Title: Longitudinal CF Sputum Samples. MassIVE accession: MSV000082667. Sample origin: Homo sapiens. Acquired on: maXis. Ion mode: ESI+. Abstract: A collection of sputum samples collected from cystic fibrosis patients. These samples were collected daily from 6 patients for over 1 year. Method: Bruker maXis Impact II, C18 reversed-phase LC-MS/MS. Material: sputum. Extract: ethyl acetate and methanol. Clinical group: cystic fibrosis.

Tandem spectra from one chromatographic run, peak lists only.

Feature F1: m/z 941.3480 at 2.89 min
MZ = [226.1138,273.1564,292.1023,294.1443,299.0977,345.1410,347.6944,405.1703,414.1250,423.1895,432.1324,451.2584,495.7680,507.1316,519.1727,531.7476,533.2053,631.2110,648.2170,669.2945,709.2773,739.2895,740.2781,776.2763,924.3391,938.2081,938.4808,941.3459]
intensity = [67,91,68,170,77,64,64,78,81,77,70,67,97,98,81,65,65,70,119,95,63,71,98,270,141,77,80,999]

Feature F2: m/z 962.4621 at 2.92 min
MZ = [203.1024,363.1879,368.1509,424.2108,475.2240,562.2844,583.7613,625.3109,630.3387,633.2509,656.3317,669.3285,719.8899,729.8486,765.3656,773.3568,774.4391,798.4286,808.4066,852.3942,853.3961,861.9122,887.7543,899.8588,941.3600,951.3870,959.5087,962.4683]
intensity = [227,58,45,43,74,57,47,48,51,52,45,52,67,56,54,52,49,76,64,50,45,50,59,75,53,51,46,999]

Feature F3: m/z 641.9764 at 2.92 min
MZ = [101.0716,129.1023,143.1153,186.0879,199.1101,203.1026,204.1071,215.1424,216.0962,229.1170,313.1489,314.1310,331.1674,399.7018,415.1995,423.1734,448.2555,514.5798,549.7495,568.2820,569.0843,586.2782,596.8058,601.3482,638.3387,638.9691,639.3361,639.6606]
intensity = [102,97,90,115,97,999,105,84,107,114,108,114,81,78,86,134,80,88,109,119,89,88,83,90,92,101,87,94]

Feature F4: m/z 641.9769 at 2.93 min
MZ = [120.0798,129.1012,157.0583,187.1076,199.1090,203.1023,204.1075,229.1139,231.1004,292.1279,327.1317,344.1470,362.1479,458.1961,460.2423,463.2310,476.2469,481.7477,497.2028,508.2505,536.9478,537.2607,553.2425,609.2936,609.3313,617.0756,620.0826,639.3403]
intensity = [84,98,72,148,88,999,200,76,82,82,81,120,74,75,81,77,76,84,76,89,75,70,92,72,81,75,76,96]

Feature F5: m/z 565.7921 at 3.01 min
MZ = [129.1027,175.1173,185.1571,186.0882,201.1237,203.0989,219.1469,229.1116,229.1579,244.1326,284.1627,291.1450,405.2182,441.8092,469.5397,485.2332,495.9376,511.9821,516.2315,525.7548,534.9746,544.2648,557.2766,563.2776,563.3187,563.6141,564.2717,565.7913]
intensity = [157,120,110,125,253,126,138,141,171,240,147,999,137,117,112,143,123,110,125,126,143,115,115,152,213,171,193,188]

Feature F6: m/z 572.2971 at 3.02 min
MZ = [129.1028,183.1461,187.1425,201.1259,203.1013,203.1249,215.1434,229.1542,231.0953,245.0773,291.1442,292.1451,313.1825,329.1767,337.6964,349.6714,358.1682,424.2177,442.2280,448.2073,450.6927,455.7216,464.7243,465.2226,465.7153,486.7289,507.2612,558.8023]
intensity = [177,83,88,82,157,83,94,375,212,104,999,281,92,82,105,92,87,118,272,83,93,98,308,117,89,82,192,95]

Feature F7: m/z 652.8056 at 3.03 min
MZ = [129.1011,173.1255,187.1066,215.1385,227.1217,229.1210,231.0997,256.1309,276.1544,294.1732,298.1044,326.1292,351.1288,391.1978,448.2460,491.3467,504.2620,517.2504,522.1044,522.1759,522.2540,534.7672,559.2006,572.2970,584.1949,588.2979,651.2780,652.8058]
intensity = [135,70,110,103,100,71,101,80,150,72,70,78,107,90,70,74,111,75,81,95,85,76,96,72,108,72,234,999]

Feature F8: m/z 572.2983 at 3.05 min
MZ = [129.1029,132.1004,183.1464,203.1002,229.1557,230.1114,230.1598,231.0977,245.0863,291.1452,292.1467,293.1458,313.1885,328.2253,359.1637,416.1916,426.1943,442.2260,443.2348,455.7136,456.2117,457.2289,464.7217,465.2178,507.2632,507.7658,521.2661,543.2706]
intensity = [72,53,71,90,223,54,100,158,60,999,281,64,95,71,63,160,75,176,74,87,74,57,65,55,102,121,69,57]

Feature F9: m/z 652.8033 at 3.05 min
MZ = [129.1032,129.1551,215.1346,226.0774,243.1290,244.1281,270.1479,292.1468,364.1903,376.1636,430.1517,458.6923,470.2364,508.2737,509.2704,524.5989,561.7946,566.9858,595.7615,605.3150,648.9396,649.7820,649.8977,650.1066,650.6308,650.8429,651.2778,652.8060]
intensity = [192,81,90,80,141,81,93,121,90,93,85,82,79,88,87,93,84,85,81,85,85,89,82,83,85,91,141,999]

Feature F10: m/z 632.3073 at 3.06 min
MZ = [115.0866,136.0773,168.0871,169.1349,182.0819,203.0981,215.1365,216.1468,228.0939,266.1115,272.1573,291.1409,335.1280,372.2171,387.1704,402.1533,449.3095,451.7215,514.0141,523.7504,543.2480,559.5671,578.9429,614.7970,619.9053,629.3057,630.3543,630.4189]
intensity = [137,136,118,117,117,179,999,240,115,200,116,121,165,112,160,137,136,144,147,115,156,126,119,114,117,133,188,125]

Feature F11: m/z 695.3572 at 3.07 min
MZ = [127.0842,138.0622,161.0718,275.1562,344.2089,405.1444,411.2182,427.2312,443.2186,476.2317,481.2110,532.7508,548.7650,573.8090,575.2259,578.9197,581.2720,581.6640,588.2933,614.5797,636.3400,678.2487,687.6086,691.3605,692.3420,693.3524,693.4238,695.3546]
intensity = [121,95,90,96,117,111,88,89,111,100,105,92,104,96,110,109,96,89,87,106,87,131,95,137,89,151,100,999]

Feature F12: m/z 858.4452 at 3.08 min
MZ = [189.1214,196.0628,274.1149,372.1601,412.1630,467.2511,524.2489,599.2755,623.2798,654.0930,655.7172,673.6819,674.3884,679.2748,715.1433,738.3383,772.9863,775.2658,784.6177,789.7084,790.9536,810.8472,822.2007,842.0777,845.4312,855.3657,856.3897,858.4421]
intensity = [74,75,87,84,72,74,83,99,74,90,83,72,91,70,72,81,78,71,131,120,74,88,75,100,105,119,94,999]

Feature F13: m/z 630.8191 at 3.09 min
MZ = [136.0770,186.0916,187.1081,203.1022,215.1391,216.1397,231.1683,244.1343,254.1498,259.0917,275.1727,277.1146,300.1534,353.1791,357.1795,382.2585,389.2020,409.2264,430.1497,456.2003,482.2250,486.7603,502.2232,522.2503,543.2353,614.3032,628.3647,630.8195]
intensity = [90,118,164,111,999,125,116,84,90,104,107,83,144,98,94,110,82,91,166,100,91,91,87,108,93,91,85,188]

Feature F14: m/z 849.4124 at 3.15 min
MZ = [98.0589,116.0677,186.0745,229.1544,235.1186,302.1245,341.1837,348.1690,435.2066,455.1761,502.2457,503.2600,525.2238,551.2671,560.2333,582.2948,615.2880,639.3189,640.3164,643.2932,661.3033,694.1827,718.3101,729.3187,802.4335,808.0013,831.3900,849.4057]
intensity = [42,75,65,42,44,57,44,132,43,41,297,50,47,43,82,44,44,57,41,48,85,45,46,51,58,88,42,999]

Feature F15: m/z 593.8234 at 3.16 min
MZ = [101.0699,102.0578,129.1026,166.0889,183.1138,213.1152,215.1345,229.1159,230.1139,247.1257,357.1746,383.7340,398.2320,406.2360,406.7366,415.2455,415.7483,462.2464,470.7568,471.2645,483.3327,521.2902,526.7719,535.2853,535.7812,576.8031,585.3105,593.8217]
intensity = [224,225,527,179,518,190,197,851,207,184,246,192,320,195,320,409,196,172,194,181,452,177,388,355,490,211,234,999]

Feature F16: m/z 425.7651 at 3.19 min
MZ = [86.0993,110.0715,113.0694,116.0689,129.1026,136.0733,175.1183,178.1327,183.1474,200.1536,206.1251,207.0871,215.1359,217.0792,223.1568,229.1495,242.1466,251.1495,267.1071,283.1360,285.0809,292.1295,295.1710,348.1644,355.2275,359.2429,361.1972,425.7689]
intensity = [258,999,134,289,297,609,310,438,171,135,227,134,164,167,895,153,192,451,141,145,149,141,166,242,167,132,285,517]

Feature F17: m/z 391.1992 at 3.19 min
MZ = [104.0579,110.0706,116.0741,126.0789,127.0854,129.0982,130.0693,132.1003,136.0748,143.1167,159.0898,169.1297,175.0911,186.1183,189.1198,201.1270,203.0859,229.1538,230.1576,233.1285,235.1157,249.1180,254.1536,261.1184,277.0328,277.1327,319.0943,375.1888]
intensity = [140,127,149,106,999,213,186,167,126,400,150,110,402,115,108,105,349,882,208,254,158,111,149,103,98,109,127,141]

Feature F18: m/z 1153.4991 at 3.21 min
MZ = [168.0667,292.0973,366.1323,382.2121,416.1705,449.1741,491.2323,594.2701,619.2363,644.2937,648.2368,731.3224,739.2828,740.3591,746.3265,776.2613,817.3797,843.3713,860.3564,861.3810,919.1954,923.3644,941.3537,988.4197,1069.4534,1080.8628,1099.4519,1153.4996]
intensity = [15,17,22,25,22,17,23,18,18,31,15,29,28,19,16,20,16,21,52,18,20,17,26,59,19,18,19,999]

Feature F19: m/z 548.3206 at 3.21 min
MZ = [86.0985,102.0541,129.1058,147.1132,159.0865,173.0893,199.1799,200.1357,200.1884,201.1240,203.1039,215.1423,226.1470,227.1737,231.1077,243.1379,244.1687,258.1429,302.1270,318.1732,320.1942,358.2112,435.2403,482.7706,491.1966,539.3121,539.8092,546.7195]
intensity = [194,125,161,175,163,154,830,198,207,443,217,244,123,999,128,193,292,127,282,139,123,213,328,181,135,230,145,141]

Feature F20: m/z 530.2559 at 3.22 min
MZ = [110.0688,120.0829,136.0756,159.0734,186.1068,187.1098,188.1133,199.1812,215.1346,217.1157,221.1185,223.1559,229.1161,229.1498,235.1142,254.1503,260.0997,263.1393,298.1768,300.1546,302.1682,320.1714,341.2124,416.1901,416.7396,456.2592,465.1891,489.2378]
intensity = [891,609,999,407,364,451,506,715,884,395,350,451,538,538,367,390,360,919,411,482,524,341,472,390,343,637,369,343]

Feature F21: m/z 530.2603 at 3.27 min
MZ = [110.0676,116.0678,120.0824,129.1052,136.0805,167.0800,173.1272,183.1470,186.1201,187.1442,199.1820,201.1230,213.0825,213.1525,215.1396,228.1313,229.1128,229.1499,231.1136,263.1412,268.1426,286.1759,300.1488,410.2095,455.9092,456.2697,478.2006,527.7927]
intensity = [181,442,343,172,207,157,239,154,157,372,715,239,154,207,999,394,278,190,217,412,334,259,165,222,163,171,176,162]

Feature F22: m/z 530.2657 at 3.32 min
MZ = [101.0703,102.0560,120.0802,136.0729,159.1040,173.1241,175.1205,187.1425,200.1381,201.1198,213.1613,215.1408,229.1587,235.1041,263.1385,271.1795,287.1367,300.1528,318.1613,328.1785,401.1584,416.1929,445.7867,451.2709,474.2693,476.5013,528.7500,530.2712]
intensity = [149,261,227,152,215,150,150,408,214,191,224,410,288,149,189,148,216,389,155,151,177,155,168,189,219,151,178,999]

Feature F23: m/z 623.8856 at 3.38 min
MZ = [246.1346,577.2876,621.3305,622.0286,623.8875]
intensity = [23,27,25,999,136]

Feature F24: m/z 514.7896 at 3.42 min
MZ = [86.0977,102.0571,110.0708,119.0499,120.0798,129.1027,132.1023,136.0760,173.1311,186.1236,188.0711,201.1212,214.1172,215.1382,216.1520,229.1166,243.1351,257.1354,263.1376,357.1746,385.2187,428.2475,456.2428,457.2412,460.2538,499.2755,506.2964,514.7887]
intensity = [119,146,171,106,163,106,145,283,136,251,104,166,202,999,102,294,742,106,147,273,247,188,218,116,270,105,126,395]

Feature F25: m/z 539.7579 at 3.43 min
MZ = [86.0968,104.0554,120.0813,136.0764,137.0773,159.0925,166.0556,171.1110,188.0713,193.0996,201.1250,205.0966,215.1420,217.1298,227.1686,229.1162,229.1543,231.0963,233.1609,244.1467,251.1043,263.1422,267.1381,293.1038,297.1525,326.2031,420.2423,512.2622]
intensity = [297,211,448,999,192,204,201,190,419,198,213,163,224,154,185,303,168,247,234,170,217,360,146,188,248,189,183,174]

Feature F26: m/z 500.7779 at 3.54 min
MZ = [116.0678,120.0809,129.1028,132.1030,159.0903,160.0954,170.0600,173.1292,174.1308,185.0901,201.1220,215.1397,216.1441,229.1539,243.1251,254.1135,272.1198,298.1505,302.1715,315.1812,382.2080,387.2060,400.2149,400.7192,401.2232,428.2193,457.7518,486.2516]
intensity = [64,72,228,99,449,80,75,674,124,100,365,999,95,125,69,119,105,132,156,182,76,80,137,83,79,68,64,291]

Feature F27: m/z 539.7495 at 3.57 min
MZ = [84.0450,86.0986,104.0518,120.0816,129.1011,136.0755,159.0928,183.1480,187.0880,188.0704,189.0727,205.0943,215.1392,217.0794,227.0961,235.1201,249.1257,259.0883,263.1400,267.1276,277.1177,279.1727,333.1394,381.1631,381.6626,415.2332,492.2196,537.9656]
intensity = [158,180,163,408,336,394,220,383,156,999,141,575,159,166,155,160,374,238,178,373,459,217,151,195,135,171,169,143]

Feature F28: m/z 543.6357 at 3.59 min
MZ = [86.0966,129.1014,136.0771,166.0856,171.1099,173.1275,186.1232,188.0707,199.1802,205.0987,215.1370,219.1369,226.1169,229.1559,267.1324,277.1159,285.1904,299.2050,360.1557,398.2766,404.2516,498.2775,503.9508,504.2794,504.9545,515.2242,538.2932,543.6376]
intensity = [219,301,142,150,123,137,298,373,332,182,126,202,217,442,266,271,134,124,129,168,229,200,232,170,203,128,193,999]

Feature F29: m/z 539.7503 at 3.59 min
MZ = [120.0782,129.1004,132.1060,136.0763,183.1458,188.0713,189.0719,201.1224,205.0956,211.1380,214.1213,215.1358,231.1038,233.1636,235.1197,243.1332,261.1478,263.1361,277.1152,345.1638,355.1599,381.1670,381.6667,386.1718,415.2477,483.2156,536.2070,538.2366]
intensity = [151,187,99,204,172,999,124,84,439,153,160,136,88,164,128,224,102,150,92,234,107,215,131,243,128,123,115,122]

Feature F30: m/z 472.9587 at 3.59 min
MZ = [86.0973,110.0728,118.0872,120.0791,129.0986,132.1041,136.0767,155.0820,173.1262,187.0705,197.1279,199.1067,200.1396,209.1031,211.1071,211.1400,215.1384,229.1607,231.1219,243.1328,270.1915,284.1289,326.1831,355.2840,383.2765,384.2820,461.2520,468.3655]
intensity = [310,339,127,233,244,122,519,208,149,138,145,161,166,169,140,202,498,161,419,247,138,212,593,400,999,302,120,424]

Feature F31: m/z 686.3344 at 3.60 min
MZ = [132.1001,136.0767,187.0705,201.1209,215.1361,229.1543,302.1687,327.1326,345.1378,430.2231,440.2110,441.2245,458.2259,459.2240,491.2574,522.2999,525.2099,588.2988,589.3109,637.3228,678.0812,679.8572,680.0020,680.1453,680.6765,683.2871,683.3524,686.3253]
intensity = [340,320,313,295,633,999,293,334,896,404,981,315,908,477,421,382,303,495,407,289,346,447,407,313,475,338,530,845]

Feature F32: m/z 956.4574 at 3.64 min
MZ = [168.0631,174.0929,245.1292,314.1284,314.1996,328.1985,470.2230,470.2971,481.2377,523.2179,563.2704,582.2681,643.3552,666.3446,673.0027,683.3954,716.3993,767.8687,786.8258,804.6619,813.3597,822.3127,863.1053,877.3055,878.1980,898.9526,951.9527,956.4513]
intensity = [102,118,98,108,109,173,376,105,98,142,123,103,110,117,106,105,113,117,104,109,119,117,100,110,103,151,109,999]

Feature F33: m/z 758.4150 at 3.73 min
MZ = [185.1639,187.1077,188.1118,199.1046,201.0867,213.1611,288.1547,289.1583,401.2368,558.3010,558.8060,559.3063,559.7981,614.8392,615.3393,656.3626,665.3682,665.8648,666.3648,666.8716,705.4022,749.4067,749.9080,755.8819,756.7153,758.4116]
intensity = [48,999,108,28,24,50,277,24,66,33,41,21,24,78,70,55,215,134,57,24,27,41,54,21,47,235]

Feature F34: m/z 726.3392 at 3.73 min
MZ = [86.0947,117.0737,120.0790,129.1005,185.1600,229.1532,240.1344,244.1293,254.0604,294.1801,316.1143,355.1627,373.1745,382.2111,405.2234,423.2222,455.1828,543.2581,583.3096,613.3809,629.3260,652.7972,723.3640,723.8558,724.0314,724.3059,724.3517,726.3401]
intensity = [52,26,30,113,26,123,46,30,65,58,34,41,30,25,33,27,35,33,29,24,32,26,70,40,58,32,29,999]

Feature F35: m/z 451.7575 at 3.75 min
MZ = [86.0969,120.0793,143.0438,173.1283,174.1302,184.0719,185.0549,201.1237,202.0819,230.0774,237.1316,249.1249,254.1605,271.1746,279.1600,281.1130,288.2020,298.1379,302.1672,304.1723,343.1619,351.6978,352.2009,373.2370,384.2037,401.2282,417.2455,449.2362]
intensity = [60,97,48,999,80,124,58,193,141,264,75,49,209,55,58,82,122,54,85,51,72,220,68,64,67,115,190,77]

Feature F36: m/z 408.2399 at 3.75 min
MZ = [91.0529,104.0540,120.0812,129.1018,167.1152,183.1500,201.1197,211.1418,214.1926,224.1750,236.1454,242.1832,249.1236,254.1622,254.1917,259.1580,263.1414,279.1648,302.1698,326.1704,327.1751,339.2428,351.2107,351.6982,367.2455,373.2280,401.2316,402.2236]
intensity = [71,84,156,600,82,189,103,189,88,237,94,170,82,361,117,112,95,107,224,999,81,82,85,82,110,164,230,101]

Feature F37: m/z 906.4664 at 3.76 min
MZ = [86.0948,101.0759,201.1199,202.0916,204.0855,244.1594,274.0851,291.1381,386.2082,389.1663,434.0698,499.2397,554.1600,671.7710,691.3016,720.8794,727.2018,739.3565,768.3091,790.0576,808.7396,810.6470,861.1520,885.1439,902.5125,903.5085,904.5170,906.4658]
intensity = [110,134,100,105,105,112,108,98,102,159,125,120,100,101,102,112,112,101,125,125,111,108,115,145,807,999,218,597]

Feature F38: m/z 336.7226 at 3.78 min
MZ = [86.0945,110.0758,112.0833,120.0794,132.1027,142.1402,157.0630,159.1107,169.1116,186.1365,188.0697,197.1029,214.1320,218.1265,231.1557,233.1478,253.1432,256.0990,258.1050,265.1640,279.1002,282.1920,299.2184,300.2174,302.1299,309.1975,327.2179,327.2652]
intensity = [107,85,98,98,181,101,94,83,249,130,127,181,100,85,268,98,84,90,164,103,91,269,999,363,120,216,452,86]

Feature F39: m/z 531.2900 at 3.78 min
MZ = [86.0983,116.0716,120.0815,128.1048,129.1052,136.0739,141.1001,159.0925,187.1436,200.1438,205.0977,215.1397,216.1405,217.1433,235.1060,240.1346,245.1270,263.0980,267.1333,272.1313,272.1647,302.1622,434.1741,451.6661,468.1535,472.2192,473.2466,481.1643]
intensity = [135,170,438,110,155,192,162,246,531,149,131,999,181,161,157,108,107,159,120,136,144,150,121,129,140,189,129,171]

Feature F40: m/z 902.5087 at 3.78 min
MZ = [120.0790,173.0890,188.0717,215.1403,302.1089,302.1614,306.1423,342.2033,345.1372,401.1836,415.2232,505.2548,512.2305,603.3218,604.4626,655.2728,677.4002,783.4485,843.8608,860.2469,864.5609,878.4854,879.1951,882.4101,890.0322,895.6692,898.6317,902.5096]
intensity = [25,29,25,21,21,23,21,31,21,24,27,25,23,25,22,24,26,25,25,29,25,21,28,22,23,30,39,999]

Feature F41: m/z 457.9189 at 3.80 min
MZ = [86.0985,120.0802,129.1035,141.1030,186.1235,187.1426,199.1790,204.1312,215.1380,217.0837,227.1760,230.0712,233.1488,234.1493,243.1336,246.1874,263.1415,282.0767,300.0806,303.1983,328.2217,338.1024,346.2354,356.2219,416.2838,434.2832,441.3055,447.2248]
intensity = [164,193,450,123,257,312,540,106,592,115,619,248,999,187,164,129,133,127,109,141,451,129,135,150,243,104,322,118]

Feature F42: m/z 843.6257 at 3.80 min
MZ = [199.0746,296.1503,385.1719,459.2418,473.1829,501.1827,507.9095,527.7653,539.3372,572.2135,613.6686,621.3051,623.7984,640.2962,643.2529,648.8088,727.8613,785.3042,800.3944,808.5466,835.2763,839.9339,840.3181,840.3960,841.1335,841.5583,843.6257]
intensity = [32,31,34,63,37,44,33,30,39,73,32,39,39,30,45,31,31,30,46,34,34,32,31,46,32,40,999]

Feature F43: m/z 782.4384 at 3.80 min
MZ = [189.0903,197.1202,272.1199,371.2194,415.2281,425.2319,501.1904,515.3424,516.2194,544.3149,555.6984,592.9344,600.2186,655.2689,696.8839,711.0197,725.8285,734.7170,737.7180,741.8273,759.3078,764.5399,765.5573,779.3909,779.4429,779.9019,780.3976,782.4355]
intensity = [32,41,31,50,43,34,35,36,31,32,42,37,31,34,38,31,31,32,31,32,31,39,44,35,34,35,66,999]

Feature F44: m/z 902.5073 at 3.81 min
MZ = [186.0888,204.0857,217.0749,244.1322,548.3154,555.7451,687.3521,726.7634,730.3246,768.3931,768.6718,769.3571,783.4075,816.4661,843.3885,845.9050,850.9236,857.4465,861.1381,861.3813,861.6416,869.8423,876.3580,881.4293,885.4193,896.3913,900.4628,902.5036]
intensity = [114,105,111,142,115,94,108,94,90,90,91,96,93,92,107,101,103,109,156,187,108,94,94,98,120,130,109,999]

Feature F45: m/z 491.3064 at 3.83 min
MZ = [86.0973,102.0567,120.0816,121.0799,150.0571,155.0794,157.1302,173.1299,200.1384,201.1229,203.1383,204.1371,219.0711,225.1703,229.1548,235.0995,263.1326,270.1996,284.1254,351.2015,369.2127,381.1657,383.2747,390.2435,468.3702,469.3627,479.3321,486.2582]
intensity = [654,252,390,288,220,550,212,293,293,460,304,283,260,235,341,268,438,218,999,232,226,245,287,328,632,496,234,257]

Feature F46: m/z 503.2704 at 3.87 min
MZ = [84.0814,120.0832,127.0871,141.1008,143.1159,169.0992,175.1148,186.1263,197.0891,201.1210,214.1194,229.1157,230.0798,230.1183,277.1232,278.1509,288.2010,326.1369,329.1435,343.1660,379.1944,397.2088,398.2113,414.2337,417.2447,418.2443,433.2109,451.2326]
intensity = [116,164,159,174,95,392,141,107,392,999,427,203,325,189,97,163,308,101,901,102,245,367,141,156,153,101,96,180]

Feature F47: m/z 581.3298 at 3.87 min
MZ = [129.1018,132.1026,186.1243,187.1437,199.1783,215.1402,226.1185,233.1497,243.1467,398.2774,436.2966,491.7305,499.3206,511.3549,515.2228,517.3364,528.3036,528.9702,537.6237,537.9667,538.2946,547.7834,556.7794,557.2845,575.6553,575.9883,579.7534,581.3296]
intensity = [145,40,75,68,59,61,192,213,85,67,39,43,40,56,69,85,80,45,60,51,56,64,48,53,87,42,46,999]

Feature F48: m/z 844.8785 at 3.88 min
MZ = [843.1257,843.3752,844.8705]
intensity = [615,999,107]

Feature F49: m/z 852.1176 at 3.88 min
MZ = [115.0838,244.1267,473.2362,502.7904,581.3278,794.3239,808.9863,843.1219,843.3659,843.6216,843.6750,843.7335,843.8853,844.1354,844.3715,844.4126,848.3528,848.6270,848.8591,849.1116,849.3824,849.4554,849.6167,849.9865,850.1299,850.4195,850.4825,852.1080]
intensity = [71,75,93,81,135,74,82,148,234,380,93,78,156,110,153,155,134,109,87,102,142,86,185,157,97,100,93,999]

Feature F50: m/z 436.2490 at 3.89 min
MZ = [86.0975,102.0560,129.1013,130.0486,132.1026,186.1222,187.1396,197.1307,209.0963,215.1391,226.1206,233.1456,234.1550,243.1530,267.1809,270.1690,271.1474,285.1879,288.1779,297.1646,314.1958,338.2159,356.2292,369.1525,380.2602,386.1775,387.1808,398.2780]
intensity = [95,197,306,126,82,118,118,83,155,141,433,198,120,258,84,106,358,132,95,151,171,109,100,169,105,999,295,125]

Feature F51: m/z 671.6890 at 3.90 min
MZ = [120.0795,130.0633,136.0751,159.0906,212.1371,263.1388,264.1419,279.1146,318.1279,323.1707,383.1700,415.2143,431.2123,457.2622,485.2929,544.2880,585.3020,652.2839,656.2708,660.2992,665.3721,666.6958,669.1044,669.3042,669.4097,669.5098,669.6915,669.8959]
intensity = [175,45,58,112,77,999,108,52,41,47,36,36,46,71,51,91,56,35,44,37,38,40,44,90,52,108,55,53]
